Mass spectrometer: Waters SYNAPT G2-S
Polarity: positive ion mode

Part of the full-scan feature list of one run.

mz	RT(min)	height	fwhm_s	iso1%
143.975	13.04	3.8e2	58	-
242.246	13.04	3.7e2	13	-
199.177	13.04	3.3e2	23	-
133.968	13.04	3.0e2	21	-
126.060	13.04	2.7e2	25	-
355.290	13.08	6.5e2	27	-
102.948	13.08	5.8e2	70	-
117.953	13.08	5.8e2	40	-
788.645	13.08	5.0e2	17	-
200.089	13.08	4.9e2	67	-
717.586	13.08	4.4e2	41	-
208.152	13.08	3.9e2	21	-
104.947	13.08	3.8e2	29	-
535.269	13.08	3.4e2	15	-
635.409	13.08	3.0e2	17	-
195.119	13.13	8.5e2	34	-
101.958	13.13	7.4e2	61	-
133.080	13.13	7.1e2	9	-
665.036	13.13	6.6e2	27	-
164.088	13.13	6.2e2	58	-
113.101	13.13	6.1e2	34	-
340.361	13.13	3.9e2	21	-
337.107	13.13	3.8e2	27	-
552.522	13.13	3.7e2	34	-
262.177	13.13	3.5e2	19	-
733.597	13.13	3.5e2	31	-
395.175	13.13	2.9e2	11	-
522.612	13.17	5.3e2	59	-
193.141	13.17	4.8e2	25	-
701.435	13.17	4.8e2	25	-
576.123	13.17	4.1e2	31	-
607.488	13.17	4.0e2	19	-
469.364	13.17	3.9e2	58	-
453.220	13.17	2.7e2	29	-
111.049	13.17	2.3e2	21	-
467.215	13.20	5.7e2	35	-
499.165	13.20	5.3e2	33	-
174.144	13.20	5.1e2	76	-
505.333	13.20	5.0e2	21	-
180.110	13.20	4.7e2	25	-
706.540	13.20	4.2e2	39	-
273.169	13.20	4.1e2	19	-
700.584	13.20	3.9e2	13	-
137.089	13.20	3.5e2	19	-
721.561	13.20	3.1e2	21	-
664.481	13.23	8.3e2	38	-
154.128	13.23	6.2e2	74	-
164.077	13.23	5.8e2	19	-
305.247	13.23	5.5e2	43	-
685.461	13.23	4.4e2	27	-
469.339	13.23	4.1e2	15	-
191.109	13.23	3.0e2	13	-
203.101	13.23	2.8e2	17	-
606.489	13.27	8.6e2	23	-
283.078	13.27	6.5e2	95	-
152.057	13.27	6.0e2	11	-
137.958	13.27	4.1e2	54	-
670.585	13.27	4.0e2	25	-
286.221	13.27	3.9e2	21	-
250.179	13.27	3.8e2	21	-
112.089	13.27	3.5e2	29	-
421.360	13.27	2.8e2	25	-
519.348	13.30	8.2e2	15	52
100.503	13.30	6.5e2	72	-
152.096	13.30	5.7e2	17	-
425.333	13.30	5.6e2	29	-
537.502	13.30	5.2e2	80	-
312.327	13.30	4.4e2	47	-
243.133	13.30	3.9e2	27	-
455.346	13.30	3.7e2	13	-
127.081	13.30	3.0e2	38	-
140.076	13.36	8.9e2	70	-
338.345	13.36	7.9e2	104	-
125.101	13.36	7.6e2	72	-
612.526	13.36	6.8e2	11	-
523.485	13.36	6.8e2	33	-
139.117	13.36	6.6e2	65	-
665.535	13.36	6.3e2	29	-
435.206	13.36	4.9e2	48	-
441.331	13.36	4.3e2	40	-
322.182	13.36	4.2e2	27	-
138.966	13.36	3.7e2	36	-
205.118	13.36	2.8e2	44	-
823.362	13.36	2.8e2	13	-
327.081	13.39	7.5e2	96	-
483.191	13.39	7.1e2	40	-
351.102	13.39	6.2e2	13	-
761.591	13.39	5.3e2	11	-
691.535	13.39	4.1e2	13	-
659.506	13.39	3.7e2	27	-
383.285	13.39	2.3e2	15	-
219.133	13.42	8.8e2	63	-
70.058	13.42	6.9e2	111	-
642.540	13.42	6.0e2	27	-
171.133	13.42	4.8e2	25	-
85.069	13.42	4.6e2	101	-
712.637	13.42	4.4e2	29	-
684.230	13.42	3.5e2	42	-
213.109	13.42	3.4e2	21	-
399.319	13.42	2.2e2	9	-
297.218	13.46	7.8e2	123	-
145.949	13.46	4.6e2	74	-
216.834	13.46	4.1e2	32	-
205.141	13.46	3.9e2	52	-
451.182	13.46	3.7e2	25	-
932.799	13.49	8.3e2	54	-
747.586	13.49	7.2e2	21	-
228.266	13.49	6.7e2	67	-
236.165	13.49	6.6e2	76	-
107.054	13.49	6.3e2	65	-
135.073	13.49	6.2e2	29	-
689.557	13.49	5.8e2	83	61
174.073	13.49	4.5e2	57	-
108.049	13.49	4.5e2	76	-
619.409	13.49	4.4e2	11	-
579.552	13.49	4.2e2	68	-
217.117	13.55	9.2e2	71	-
189.109	13.55	9.1e2	33	-
218.137	13.55	8.0e2	27	-
193.140	13.55	7.6e2	17	-
120.050	13.55	7.5e2	15	-
593.363	13.55	7.3e2	40	50
98.064	13.55	7.3e2	52	-
284.237	13.55	7.0e2	89	-
247.165	13.55	6.9e2	13	-
419.379	13.55	6.3e2	13	-
169.140	13.55	6.2e2	67	-
230.137	13.55	6.1e2	13	-
139.081	13.55	6.0e2	40	-
152.076	13.55	5.9e2	104	-
397.275	13.55	5.7e2	61	-
179.088	13.55	5.6e2	57	-
191.088	13.55	5.4e2	52	-
535.350	13.55	5.3e2	11	-
463.413	13.55	5.1e2	11	-
216.122	13.55	5.0e2	76	-
415.329	13.55	4.9e2	11	-
132.050	13.55	4.7e2	62	-
176.113	13.55	4.6e2	48	-
196.151	13.55	4.6e2	58	-
164.077	13.55	4.6e2	38	-
160.082	13.55	4.5e2	52	-
679.430	13.55	4.3e2	27	-
119.054	13.55	3.2e2	29	-
796.649	13.55	3.0e2	21	-
722.574	13.55	3.0e2	15	-
729.588	13.55	2.3e2	17	-
164.113	13.58	9.4e2	36	-
162.097	13.58	9.2e2	42	-
200.142	13.58	8.6e2	50	-
123.060	13.58	5.9e2	48	-
241.882	13.58	4.7e2	31	-
701.437	13.58	3.8e2	29	-
570.474	13.58	3.3e2	15	-
182.187	13.61	9.1e2	40	-
720.563	13.61	6.2e2	23	-
258.147	13.61	5.6e2	27	-
225.109	13.61	5.0e2	77	-
208.152	13.61	5.0e2	57	-
187.093	13.61	4.9e2	42	-
146.066	13.61	4.8e2	80	-
114.086	13.61	3.9e2	34	-
150.082	13.61	3.6e2	23	-
905.768	13.61	3.4e2	29	-
158.091	13.61	3.0e2	42	-
83.054	13.65	6.2e2	21	-
684.605	13.65	5.8e2	36	-
459.283	13.65	4.7e2	32	-
327.204	13.65	4.1e2	34	-
746.563	13.65	3.9e2	15	-
363.312	13.65	3.8e2	13	-
117.953	13.65	3.7e2	23	-
708.589	13.65	3.2e2	34	-
150.061	13.65	3.0e2	21	-
166.092	13.68	7.3e2	103	-
570.442	13.68	7.0e2	28	-
457.302	13.68	6.5e2	27	-
419.323	13.68	6.4e2	27	-
121.069	13.68	5.5e2	21	-
281.051	13.68	5.3e2	21	-
591.236	13.68	4.9e2	73	-
675.542	13.68	4.4e2	59	-
387.144	13.68	3.7e2	17	-
262.178	13.68	3.4e2	13	-
72.930	13.68	3.3e2	57	-
467.383	13.71	6.9e2	27	-
137.101	13.71	6.7e2	46	-
717.591	13.71	6.2e2	65	-
949.777	13.71	5.8e2	15	-
735.537	13.71	5.5e2	47	-
445.398	13.71	5.5e2	9	-
726.652	13.71	3.9e2	31	-
251.045	13.71	3.7e2	13	-
665.489	13.71	3.6e2	19	-
597.103	13.71	3.5e2	19	-
482.379	13.71	3.1e2	21	-
123.085	13.77	8.9e2	75	-
677.463	13.77	8.3e2	21	-
111.072	13.77	8.1e2	53	-
181.140	13.77	7.7e2	78	-
